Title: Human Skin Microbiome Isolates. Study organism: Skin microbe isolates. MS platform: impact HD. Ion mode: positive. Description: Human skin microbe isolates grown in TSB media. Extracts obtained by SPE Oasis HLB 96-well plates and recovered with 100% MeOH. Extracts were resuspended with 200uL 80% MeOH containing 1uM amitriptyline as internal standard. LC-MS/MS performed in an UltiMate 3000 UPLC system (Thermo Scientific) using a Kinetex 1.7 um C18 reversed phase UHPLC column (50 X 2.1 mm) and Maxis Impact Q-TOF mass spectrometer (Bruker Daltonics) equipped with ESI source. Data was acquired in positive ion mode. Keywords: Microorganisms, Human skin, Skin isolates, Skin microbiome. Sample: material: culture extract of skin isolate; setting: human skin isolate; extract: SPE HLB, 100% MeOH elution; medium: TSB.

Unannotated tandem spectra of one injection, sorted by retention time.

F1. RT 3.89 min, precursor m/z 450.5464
ProductMz    height
130.9759     100
148.9886     72
205.0189     60
223.0290     48
187.0070     33
167.0029     23
206.0227     18
120.0543     17
377.0132     17
150.9798     14

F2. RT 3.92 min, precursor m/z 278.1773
ProductMz    height
191.0663     100
218.0920     81
233.1168     79
105.0421     77
205.0824     72
117.0432     65
91.0243      52
204.0745     49
155.0636     46
178.0563     46
203.0667     44
179.0648     33
192.0722     33
278.1774     31
193.0810     26
129.0450     21
217.0845     20
115.0266     14
141.0460     12
103.0255     11
234.1192     9
154.0559     9
118.0461     9
206.0871     8
190.0558     7
153.0467     7
207.1017     7
128.0368     6

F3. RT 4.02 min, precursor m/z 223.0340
ProductMz    height
208.9942     100
190.9819     71
207.0148     64
209.9951     17
130.9753     11
151.0021     9
191.9832     9
192.9795     7
169.0193     7
210.9923     6
136.9835     6
214.9718     5
170.9927     5
164.9641     4

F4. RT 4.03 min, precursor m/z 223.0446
ProductMz    height
208.9940     100
190.9809     68
207.0146     57
209.9944     17
169.0138     13
191.9840     10
151.0023     9
130.9766     9
196.9567     8
208.0135     8
210.9915     8
132.9899     6
192.9793     6
136.9843     5
212.9892     4

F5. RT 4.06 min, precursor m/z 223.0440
ProductMz    height
208.9946     100
190.9822     49
207.0159     38
209.9939     19
164.9631     14
151.0012     10
191.9816     7
162.9514     6
130.9782     6
98.9477      6
194.9792     5
178.9432     5
132.9910     5
192.9804     5
169.0163     5

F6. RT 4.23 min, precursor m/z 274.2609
ProductMz    height
274.2600     100
256.2476     21
106.0581     10
88.0454      8
102.0628     5
230.2308     3
212.9869     3
212.2218     2
233.1178     2
191.0684     2
257.2550     2

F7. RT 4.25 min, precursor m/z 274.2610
ProductMz    height
274.2606     100
256.2487     23
106.0574     15
88.0455      12
257.2507     7
230.2342     5
70.0329      4
98.9449      3
130.9784     3
148.9872     3
105.0420     3
102.0633     3
218.0910     3
212.9856     2
179.0856     2
233.1160     2
211.1250     2

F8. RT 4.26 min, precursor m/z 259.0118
ProductMz    height
130.9762     100
98.9462      84
148.9892     82
167.0016     33
116.9588     27
166.9567     13
112.9652     7
223.0320     7
184.9669     7
152.9861     6
86.9438      6
100.9621     5
118.9771     5
178.9864     5
177.0039     4

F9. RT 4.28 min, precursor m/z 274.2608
ProductMz    height
274.2599     100
256.2498     21
88.0460      12
230.2301     6
106.0579     5
191.0687     5
212.2221     4
129.0456     3
204.0786     3
233.1147     3
178.0553     3

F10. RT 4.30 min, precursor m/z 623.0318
ProductMz    height
540.0032     100
623.0309     97
477.9852     40
558.0146     34
393.9641     27
475.9891     24
455.9829     21
413.9692     15
415.9657     15
331.9438     13
541.0065     11
351.9514     10
289.9315     9
457.9782     6
287.9351     5
373.9561     5
269.9242     5
353.9473     5
395.9592     5
333.9394     5
329.9481     5
291.9262     4
125.9659     4
290.9155     4
478.9828     4
349.9554     4
352.9355     4

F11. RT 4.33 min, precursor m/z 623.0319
ProductMz    height
540.0037     100
623.0312     94
477.9857     41
558.0150     32
393.9638     26
475.9896     24
455.9825     21
413.9703     18
415.9667     16
331.9440     15
541.0081     11
351.9512     10
289.9312     8
457.9784     7
395.9600     6
353.9476     6
269.9239     5
329.9478     5
290.9143     5
352.9373     5
287.9343     5
291.9267     5
333.9396     5
311.9369     4
274.9185     4
373.9580     4
245.9216     4

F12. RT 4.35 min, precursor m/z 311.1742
ProductMz    height
209.0999     100
153.0328     19
237.0967     17
111.0153     17
191.0862     14
125.0343     12
210.1036     12
181.1025     10
130.9742     8
181.0300     6
148.9923     6
238.0997     5
93.0403      4

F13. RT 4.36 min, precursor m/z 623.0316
ProductMz    height
540.0040     100
623.0317     100
477.9853     40
558.0151     33
393.9637     27
475.9904     25
455.9831     23
413.9706     18
415.9661     15
331.9441     14
541.0065     13
351.9516     11
289.9308     9
457.9789     6
269.9230     6
287.9353     6
290.9160     6
395.9609     5
373.9572     5
478.9831     5
353.9480     5
125.9658     5
352.9371     5
329.9488     5
411.9746     4
333.9386     4
274.9196     4
291.9264     4

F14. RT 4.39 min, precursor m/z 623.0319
ProductMz    height
540.0035     100
623.0316     99
477.9843     41
558.0145     35
393.9633     26
475.9890     25
455.9820     21
413.9701     16
415.9668     16
331.9441     13
351.9499     11
541.0056     11
289.9306     8
457.9791     8
395.9593     6
287.9352     6
269.9228     5
329.9485     5
290.9152     5
373.9559     5
353.9459     5
291.9264     5
125.9656     4
478.9843     4
333.9376     4
274.9197     4

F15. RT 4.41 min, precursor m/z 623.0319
ProductMz    height
540.0038     100
623.0316     99
477.9848     38
558.0152     35
475.9891     25
393.9630     25
455.9827     21
413.9709     16
415.9650     15
331.9444     14
541.0061     10
351.9506     9
289.9314     8
457.9777     6
290.9149     5
395.9604     5
373.9562     5
269.9232     5
291.9275     5
287.9343     4
478.9828     4
311.9362     4
329.9478     4

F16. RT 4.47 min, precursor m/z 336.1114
ProductMz    height
336.1115     100
308.0777     14
130.9778     11
148.9930     8
256.2547     5

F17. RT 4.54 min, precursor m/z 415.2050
ProductMz    height
119.0590     100
135.0558     16
107.0573     11
120.0622     9
91.0231      4

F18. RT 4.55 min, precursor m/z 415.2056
ProductMz    height
119.0593     100
120.0631     12
135.0568     10
107.0573     10
91.0244      5

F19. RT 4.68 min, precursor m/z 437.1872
ProductMz    height
437.1883     100
130.9775     11
303.1062     7
435.2649     6
435.2246     5

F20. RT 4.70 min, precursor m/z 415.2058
ProductMz    height
119.0594     100
135.0566     17
120.0622     12
91.0244      11
107.0574     9
166.9995     7
148.9908     7
205.0208     6
133.0405     6
207.0519     5

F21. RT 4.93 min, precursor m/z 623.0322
ProductMz    height
623.0320     100
540.0040     99
477.9856     40
558.0151     37
393.9629     26
475.9903     24
455.9826     20
413.9703     17
415.9652     16
331.9441     14
351.9510     10
541.0076     10
289.9317     9
457.9797     7
353.9462     6
290.9158     6
291.9270     5
287.9352     5
391.9686     5
329.9488     5
373.9573     5
395.9603     5
333.9426     4

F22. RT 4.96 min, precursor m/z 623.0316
ProductMz    height
540.0040     100
623.0315     95
477.9850     39
558.0157     33
475.9895     25
393.9634     24
455.9831     24
331.9440     16
413.9704     16
415.9667     14
541.0065     12
351.9513     11
289.9311     8
457.9795     6
269.9238     5
395.9607     5
291.9267     5
287.9359     5
290.9164     5
353.9466     5
329.9473     5
311.9362     4
478.9845     4
333.9409     4
352.9381     4
373.9562     4

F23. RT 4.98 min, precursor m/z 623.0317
ProductMz    height
623.0312     100
540.0034     99
477.9859     41
558.0145     34
475.9903     27
393.9641     26
455.9827     22
413.9693     17
331.9441     15
415.9653     14
351.9513     12
541.0053     11
289.9308     8
457.9784     7
269.9232     6
353.9482     6
287.9355     5
395.9587     5
291.9259     5
290.9162     5
329.9473     5
373.9573     5
333.9390     5
478.9836     4

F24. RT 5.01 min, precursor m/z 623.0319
ProductMz    height
540.0040     100
623.0318     99
477.9853     38
558.0157     34
475.9899     25
393.9637     24
455.9831     20
413.9707     15
415.9668     14
331.9436     14
541.0060     11
351.9505     9
289.9317     7
457.9781     7
353.9456     6
287.9354     5
269.9243     5
125.9664     5
395.9591     4
478.9846     4
329.9483     4
333.9392     4
373.9560     4

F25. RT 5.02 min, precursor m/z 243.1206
ProductMz    height
98.9464      100
116.9593     48
120.0542     26
154.0497     18
98.0319      13
102.9396     9
124.0591     6
103.0264     6

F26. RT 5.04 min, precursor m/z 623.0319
ProductMz    height
540.0038     100
623.0316     94
477.9849     41
558.0148     31
393.9642     26
475.9898     25
455.9822     21
413.9710     17
415.9673     16
331.9446     14
541.0069     13
351.9502     11
289.9309     9
457.9795     7
287.9353     6
269.9239     6
311.9359     6
290.9142     5
373.9562     5
478.9857     5
291.9254     5
353.9468     4
333.9396     4

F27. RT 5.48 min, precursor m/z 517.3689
ProductMz    height
517.3668     100
517.3088     2

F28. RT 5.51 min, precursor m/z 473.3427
ProductMz    height
473.3415     100
251.0299     11
363.1638     8
307.0962     5
186.9763     3

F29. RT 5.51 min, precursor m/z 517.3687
ProductMz    height
517.3681     100
517.3035     3

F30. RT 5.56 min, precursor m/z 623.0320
ProductMz    height
540.0036     100
623.0318     93
477.9859     40
558.0163     32
393.9637     25
475.9889     25
455.9818     21
413.9706     16
415.9664     14
331.9424     12
541.0068     12
351.9503     10
289.9309     8
329.9493     6
269.9254     6
457.9762     6
290.9156     5
287.9360     5
291.9260     5
373.9569     5
395.9584     5
125.9666     5
311.9359     4
478.9825     4
333.9395     4

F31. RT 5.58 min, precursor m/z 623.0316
ProductMz    height
623.0317     100
540.0039     97
477.9855     42
558.0154     34
393.9628     25
475.9894     24
455.9837     19
413.9702     18
415.9662     16
331.9439     14
541.0087     12
351.9506     10
289.9319     9
269.9234     7
290.9160     7
457.9794     6
287.9369     5
395.9582     5
353.9475     5
291.9260     5
373.9556     5
333.9398     5
478.9835     5
329.9462     4
274.9186     4
311.9375     4
391.9690     4
125.9665     4

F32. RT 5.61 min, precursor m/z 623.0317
ProductMz    height
623.0322     100
540.0035     99
477.9856     43
558.0145     36
393.9632     27
475.9901     26
455.9828     21
415.9655     15
413.9700     15
331.9437     15
541.0067     12
351.9505     11
289.9305     10
457.9783     7
287.9341     6
395.9579     5
269.9239     5
291.9264     5
333.9374     5
373.9558     4
353.9489     4
411.9735     4
329.9470     4
559.0204     4
290.9147     4

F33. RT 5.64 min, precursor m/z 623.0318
ProductMz    height
540.0034     100
623.0313     96
477.9857     42
558.0148     37
475.9886     26
393.9632     24
455.9832     23
413.9707     17
331.9439     16
415.9651     15
541.0062     12
351.9509     10
289.9310     9
269.9246     8
457.9800     8
353.9469     5
291.9263     5
395.9599     5
329.9464     5
311.9375     5
290.9164     5
352.9356     4
391.9679     4
287.9362     4
478.9828     4
559.0153     4

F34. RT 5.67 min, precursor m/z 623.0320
ProductMz    height
623.0314     100
540.0038     93
477.9849     35
558.0153     31
475.9896     21
393.9633     20
455.9827     19
413.9709     16
415.9657     12
331.9436     9
541.0055     9
289.9313     7
351.9509     7
457.9763     5
290.9144     5
269.9232     4
333.9408     4
373.9568     4
353.9468     4
478.9830     4
287.9349     4
395.9591     4
559.0191     4

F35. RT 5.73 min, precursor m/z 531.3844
ProductMz    height
531.3845     100
363.1642     17
307.1001     14
251.0334     7
419.2259     3
364.1705     2
308.0984     2
256.2525     1
349.1801     1

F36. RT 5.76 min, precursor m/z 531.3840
ProductMz    height
531.3845     100
363.1616     27
307.0990     16
251.0312     5
364.1657     5
419.2275     4

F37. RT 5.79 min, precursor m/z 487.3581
ProductMz    height
487.3568     100
485.1079     17
283.2480     7
484.4738     5
251.0342     5
104.9670     4
228.2142     4

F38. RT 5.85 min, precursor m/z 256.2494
ProductMz    height
256.2499     100
102.0627     22
88.0458      15
116.0789     8
74.0263      8
125.0707     6
186.1698     6
104.9622     4

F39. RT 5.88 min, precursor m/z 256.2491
ProductMz    height
256.2491     100
88.0445      15
102.0623     8
116.0813     6
144.1161     4

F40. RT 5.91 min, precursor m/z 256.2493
ProductMz    height
256.2492     100
88.0450      13
102.0627     7
116.0760     5
97.0365      5
85.0720      5
130.0948     4

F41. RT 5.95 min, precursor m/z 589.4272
ProductMz    height
589.4279     100
519.2587     39
520.2599     11
587.5454     5
558.0161     4
305.2537     4
304.2483     3

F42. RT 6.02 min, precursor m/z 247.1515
ProductMz    height
124.0611     100
148.0624     29
125.0641     14
120.0570     11
165.0899     11
107.0314     11
154.0502     11
245.1164     6
98.0302      5

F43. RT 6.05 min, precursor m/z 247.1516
ProductMz    height
124.0615     100
148.0633     32
120.0553     14
154.0538     6
66.0688      5
107.0294     4
83.0291      4

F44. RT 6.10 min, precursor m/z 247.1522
ProductMz    height
124.0606     100
148.0636     28
120.0549     23
165.0929     12
107.0318     9
125.0648     8
98.0305      7
189.0906     6
66.0015      6
70.0318      6
154.0515     5
83.0287      5
103.0238     4
155.0559     4

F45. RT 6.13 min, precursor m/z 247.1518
ProductMz    height
124.0611     100
148.0638     23
107.0319     17
83.0292      12
120.0549     9
125.0620     7
165.0912     6

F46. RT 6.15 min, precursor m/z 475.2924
ProductMz    height
251.0328     100
307.0984     82
363.1635     54
308.0992     14
364.1696     12
252.0376     8
172.9587     7
365.1682     7
104.9650     5
200.9316     5
186.9752     5
473.3520     5
419.2341     5

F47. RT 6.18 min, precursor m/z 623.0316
ProductMz    height
540.0038     100
623.0316     94
477.9850     38
558.0151     33
393.9638     25
475.9904     25
455.9829     19
413.9720     14
331.9444     13
415.9658     13
351.9505     10
541.0060     9
457.9792     7
289.9308     7
269.9246     6
287.9348     6
333.9410     6
353.9473     6
395.9604     6
329.9465     5
373.9563     5
291.9280     4
311.9376     4
125.9660     4
290.9170     4
391.9679     4

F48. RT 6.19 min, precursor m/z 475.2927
ProductMz    height
251.0321     100
307.0994     76
363.1647     62
252.0365     18
308.1051     17
364.1646     15
104.9653     13
172.9590     9
186.9734     6
128.9317     6

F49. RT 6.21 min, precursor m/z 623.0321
ProductMz    height
540.0045     100
623.0322     96
477.9860     42
558.0154     34
393.9647     27
475.9894     26
455.9832     24
413.9718     17
331.9441     16
415.9671     16
351.9505     11
541.0074     10
289.9303     9
457.9790     7
287.9352     6
353.9470     6
269.9236     5
290.9162     5
291.9265     5
373.9559     5
478.9813     5
125.9664     5
329.9484     4
395.9609     4
311.9364     4

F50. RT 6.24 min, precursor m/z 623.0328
ProductMz    height
540.0040     100
623.0323     99
477.9853     42
558.0155     34
393.9640     26
475.9897     26
455.9830     20
413.9725     17
331.9448     16
415.9662     14
541.0071     13
351.9516     11
289.9303     8
269.9231     7
333.9392     7
373.9573     6
457.9783     6
353.9442     6
274.9196     6
478.9850     6
329.9487     5
287.9366     5
395.9596     5
291.9284     5
125.9657     5
311.9365     5
349.9559     4
391.9709     4

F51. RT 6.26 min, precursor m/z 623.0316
ProductMz    height
540.0034     100
623.0327     95
477.9855     43
558.0148     35
393.9630     30
475.9878     25
455.9832     23
413.9704     19
415.9662     17
331.9435     15
541.0061     12
351.9518     10
289.9332     10
353.9478     7
373.9557     6
269.9239     6
333.9417     6
287.9362     6
457.9784     6
291.9261     6
290.9160     6
125.9653     5
329.9474     5
478.9831     5
395.9570     5
248.9656     4
245.9213     4
311.9348     4
